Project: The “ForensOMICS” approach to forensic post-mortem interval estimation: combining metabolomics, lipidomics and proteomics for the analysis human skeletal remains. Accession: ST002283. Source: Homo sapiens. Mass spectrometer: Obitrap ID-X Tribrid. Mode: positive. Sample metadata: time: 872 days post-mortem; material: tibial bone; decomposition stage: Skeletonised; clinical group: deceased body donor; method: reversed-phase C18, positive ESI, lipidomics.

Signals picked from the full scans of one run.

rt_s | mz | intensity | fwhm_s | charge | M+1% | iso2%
825 | 553.021 | 7.6e5 | 3 | - | - | -
825 | 578.747 | 7.0e5 | 7 | - | - | -
825 | 627.771 | 6.5e5 | 13 | - | - | -
825 | 776.488 | 5.8e5 | 14 | - | - | -
827 | 958.879 | 1.7e6 | 7 | 1 | 61 | -
828 | 938.822 | 1.1e6 | 7 | 1 | 26 | -
829 | 960.892 | 1.4e6 | 7 | 1 | 66 | 25
830 | 937.818 | 1.7e6 | 6 | - | - | -
830 | 479.310 | 7.2e5 | 3 | - | - | -
831 | 911.803 | 2.7e6 | 6 | 1 | 72 | 18
834 | 580.931 | 7.4e5 | 16 | - | - | -
846 | 874.784 | 1.7e6 | 3 | - | - | -
846 | 876.799 | 1.3e6 | 2 | 1 | 68 | -
846 | 900.800 | 6.8e5 | 3 | - | - | -
847 | 582.037 | 9.7e5 | 19 | - | - | -
847 | 656.453 | 7.0e5 | 9 | - | - | -
847 | 864.837 | 9.8e5 | 6 | 1 | 54 | -
847 | 890.853 | 6.9e5 | 7 | 1 | 69 | -
850 | 612.761 | 1.4e6 | 3 | - | - | -
850 | 504.702 | 8.8e5 | 6 | - | - | -
850 | 820.012 | 8.0e5 | 10 | - | - | -
850 | 555.354 | 6.8e5 | 4 | - | - | -
850 | 683.501 | 6.8e5 | 3 | - | - | -
850 | 953.649 | 6.1e5 | 5 | - | - | -
850 | 793.566 | 6.1e5 | 12 | - | - | -
850 | 815.579 | 6.0e5 | 4 | - | - | -
850 | 622.773 | 5.9e5 | 11 | - | - | -
851 | 627.436 | 1.0e6 | 10 | - | - | -
854 | 695.817 | 6.2e5 | 11 | - | - | -
855 | 874.785 | 1.7e6 | 3 | 1 | 57 | -
855 | 848.768 | 9.0e5 | 3 | - | - | -
855 | 900.800 | 8.4e5 | 3 | 1 | 70 | -
856 | 924.641 | 1.1e6 | 5 | - | - | -
856 | 539.719 | 7.6e5 | 9 | 3 | 50 | -
856 | 685.565 | 6.1e5 | 19 | - | - | -
856 | 876.799 | 2.0e6 | 3 | 1 | 53 | -
856 | 904.830 | 1.8e6 | 2 | 1 | 57 | -
856 | 902.815 | 1.6e6 | 3 | 1 | 52 | -
856 | 960.895 | 1.0e6 | 4 | 1 | 63 | 33
856 | 934.879 | 8.1e5 | 5 | 1 | 56 | -
856 | 627.771 | 6.8e5 | 9 | - | - | -
857 | 710.157 | 5.8e5 | 11 | - | - | -
860 | 534.721 | 5.7e5 | 5 | - | - | -
864 | 904.830 | 2.9e6 | 4 | - | - | -
864 | 902.815 | 2.7e6 | 2 | 1 | 66 | -
864 | 874.784 | 2.1e6 | 3 | 1 | 61 | -
864 | 900.800 | 1.0e6 | 1 | - | - | -
864 | 848.769 | 9.9e5 | 3 | - | - | -
873 | 569.069 | 7.2e5 | 17 | - | - | -
874 | 909.622 | 1.0e6 | 7 | - | - | -
874 | 932.136 | 7.7e5 | 5 | - | - | -
881 | 1185.847 | 9.4e5 | 3 | - | - | -
893 | 848.768 | 2.4e6 | 4 | 1 | 59 | -
893 | 900.800 | 2.1e6 | 4 | - | - | -
893 | 850.783 | 2.1e6 | 3 | - | - | -
893 | 872.769 | 2.0e6 | 4 | - | - | -
893 | 907.776 | 2.0e6 | 4 | - | - | -
893 | 888.764 | 1.7e6 | 4 | - | - | -
893 | 527.435 | 1.5e6 | 2 | - | - | -
893 | 916.795 | 1.4e6 | 3 | - | - | -
893 | 612.505 | 1.1e6 | 2 | - | - | -
893 | 703.538 | 1.0e6 | 3 | - | - | -
893 | 672.526 | 7.1e5 | 2 | - | - | -
893 | 672.490 | 6.7e5 | 3 | - | - | -
